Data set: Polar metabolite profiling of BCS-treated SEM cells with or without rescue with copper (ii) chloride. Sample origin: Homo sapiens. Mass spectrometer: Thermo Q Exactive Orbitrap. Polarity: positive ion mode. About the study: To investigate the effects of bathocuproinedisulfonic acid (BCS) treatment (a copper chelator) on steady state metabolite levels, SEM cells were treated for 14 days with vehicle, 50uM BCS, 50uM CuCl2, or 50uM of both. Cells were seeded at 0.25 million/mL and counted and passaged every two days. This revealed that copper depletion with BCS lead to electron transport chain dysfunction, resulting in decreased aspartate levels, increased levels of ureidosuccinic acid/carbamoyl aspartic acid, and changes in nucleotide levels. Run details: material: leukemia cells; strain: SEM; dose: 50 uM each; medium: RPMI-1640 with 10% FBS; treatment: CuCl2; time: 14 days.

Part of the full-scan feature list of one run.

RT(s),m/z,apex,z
219,523.955,5.7e5,1
219,381.019,5.0e5,1
219,150.055,5.0e5,-
219,385.048,2.3e5,-
219,311.179,1.5e5,-
219,199.060,1.4e5,-
219,422.976,1.4e5,-
219,109.101,1.2e5,-
219,257.065,1.2e5,-
219,98.984,1.2e5,-
219,175.123,1.2e5,-
219,372.318,1.2e5,-
219,252.105,1.1e5,-
219,79.021,1.1e5,-
219,228.087,1.0e5,-
219,815.693,1.0e5,-
219,130.123,9.6e4,-
219,279.179,8.6e4,-
219,163.039,8.6e4,-
219,186.149,8.5e4,-
221,213.087,3.0e5,-
221,111.493,2.9e5,-
221,116.071,2.3e5,-
221,195.076,1.9e5,-
221,313.175,1.8e5,-
221,450.972,1.7e5,-
221,450.584,1.7e5,-
221,375.091,1.4e5,-
221,143.034,1.2e5,-
221,758.213,1.2e5,-
221,118.123,1.2e5,-
221,419.112,1.2e5,-
221,235.169,1.1e5,-
221,503.246,1.0e5,-
221,125.096,1.0e5,-
221,186.124,8.6e4,-
222,411.943,6.8e5,-
222,446.018,4.7e5,-
222,95.060,2.9e5,-
222,295.210,1.0e5,-
222,132.065,9.9e4,-
222,270.115,9.4e4,-
222,814.683,7.8e4,-
222,155.118,7.3e4,-
223,257.077,5.8e5,-
223,226.074,2.0e5,-
223,442.911,1.6e5,-
225,216.086,2.4e5,-
225,441.439,1.7e5,-
225,519.259,8.7e4,-
225,298.126,8.5e4,-
226,412.935,4.6e5,-
226,428.950,3.6e5,-
226,81.045,1.7e5,-
226,345.081,1.2e5,-
226,80.049,1.1e5,-
226,330.007,1.1e5,-
226,377.144,1.0e5,-
226,231.097,9.8e4,-
226,235.154,7.1e4,-
228,162.076,2.4e5,-
228,488.007,1.7e5,-
228,330.336,1.4e5,-
228,174.076,1.2e5,-
228,112.087,6.7e4,-
229,383.216,2.4e5,-
229,484.254,1.2e5,-
229,219.174,1.2e5,-
229,174.992,9.5e4,-
229,133.101,8.3e4,-
229,73.065,7.8e4,-
231,131.086,7.9e4,-
232,137.060,7.4e4,-
234,234.091,9.6e4,-
234,286.248,7.6e4,-
234,179.106,7.0e4,-
235,450.577,1.3e5,-
235,90.547,1.2e5,-
235,195.138,1.1e5,-
235,328.010,1.0e5,-
235,159.113,8.4e4,-
237,272.076,2.4e5,-
237,242.284,1.2e5,-
237,90.108,1.1e5,-
237,191.067,1.0e5,-
237,398.176,1.0e5,-
237,212.955,9.4e4,-
238,487.004,7.8e5,-
238,237.039,3.0e5,-
238,447.940,2.1e5,-
238,215.055,2.0e5,-
238,450.587,1.6e5,-
238,254.066,1.1e5,-
238,216.196,1.0e5,-
238,356.167,9.4e4,-
238,169.122,7.5e4,-
239,449.980,3.5e5,-
239,113.023,1.7e5,-
239,441.445,1.3e5,-
239,354.227,1.1e5,-
239,421.322,9.4e4,-
239,185.117,7.6e4,-
239,228.123,6.5e4,-
241,442.036,9.4e4,-
241,169.097,7.9e4,-
241,93.549,7.1e4,-
241,87.044,6.6e4,-
242,178.123,9.8e4,-
242,353.205,9.5e4,-
242,298.109,9.1e4,-
242,161.096,7.6e4,-
242,282.132,6.9e4,-
242,201.039,6.9e4,-
244,150.112,3.1e5,-
244,181.090,1.3e5,-
244,413.942,1.1e5,-
244,245.194,8.2e4,-
245,377.165,2.7e5,-
245,199.180,2.3e5,-
245,176.092,1.4e5,-
245,403.303,1.2e5,-
245,257.113,1.0e5,-
245,294.206,8.5e4,-
245,107.386,7.1e4,-
245,818.923,7.0e4,-
247,132.102,1.3e5,-
247,328.174,7.9e4,-
248,446.002,7.6e5,-
248,157.097,6.0e5,-
248,843.939,3.9e5,1
248,260.076,2.1e5,-
248,734.564,1.2e5,-
248,226.159,1.1e5,-
248,178.050,1.1e5,-
248,114.055,1.0e5,-
248,158.117,9.8e4,-
248,81.045,9.2e4,-
248,111.092,9.1e4,-
248,758.212,9.0e4,-
248,179.107,8.6e4,-
248,814.626,8.1e4,3
248,180.983,7.3e4,-
248,254.121,6.6e4,-
248,165.091,6.5e4,-
250,446.027,2.2e5,-
250,441.435,1.9e5,-
250,197.128,9.4e4,-
250,103.131,7.9e4,-
250,196.126,7.4e4,-
250,73.065,7.2e4,-
251,174.076,1.1e5,-
251,197.044,1.1e5,-
251,177.055,9.5e4,-
251,131.085,8.7e4,-
253,491.982,7.9e5,-
253,436.932,1.5e5,-
253,220.123,1.1e5,-
253,537.193,8.2e4,-
253,272.185,6.8e4,-
253,102.091,6.7e4,-
254,396.959,2.8e5,1
254,154.086,9.3e4,-
254,139.039,8.3e4,-
254,71.085,7.1e4,-
255,137.096,1.0e5,-
257,141.066,4.8e5,-
257,186.076,2.8e5,-
257,450.972,1.5e5,-
257,259.044,1.1e5,-
257,89.115,1.0e5,-
257,152.128,9.9e4,-
257,235.154,9.3e4,-
257,144.065,8.7e4,-
257,253.179,8.6e4,-
257,703.568,7.8e4,-
257,187.071,7.1e4,-
257,353.022,6.8e4,-
258,215.102,3.5e5,-
258,452.321,1.3e5,-
258,279.093,1.3e5,-
258,293.195,1.0e5,-
258,169.122,7.8e4,-
258,197.092,6.2e4,-
260,202.107,4.1e5,-
260,90.108,2.1e5,-
260,335.005,2.0e5,-
260,141.091,1.0e5,-
260,136.076,9.2e4,-
260,130.123,8.2e4,-
260,372.318,7.2e4,-
260,161.096,6.7e4,-
261,200.055,1.1e5,-
261,246.114,1.1e5,-
261,459.974,9.0e4,-
261,311.179,8.2e4,-
261,311.113,7.9e4,-
263,199.983,5.2e5,-
263,382.981,2.1e5,-
263,130.050,1.1e5,-
263,240.142,9.3e4,-
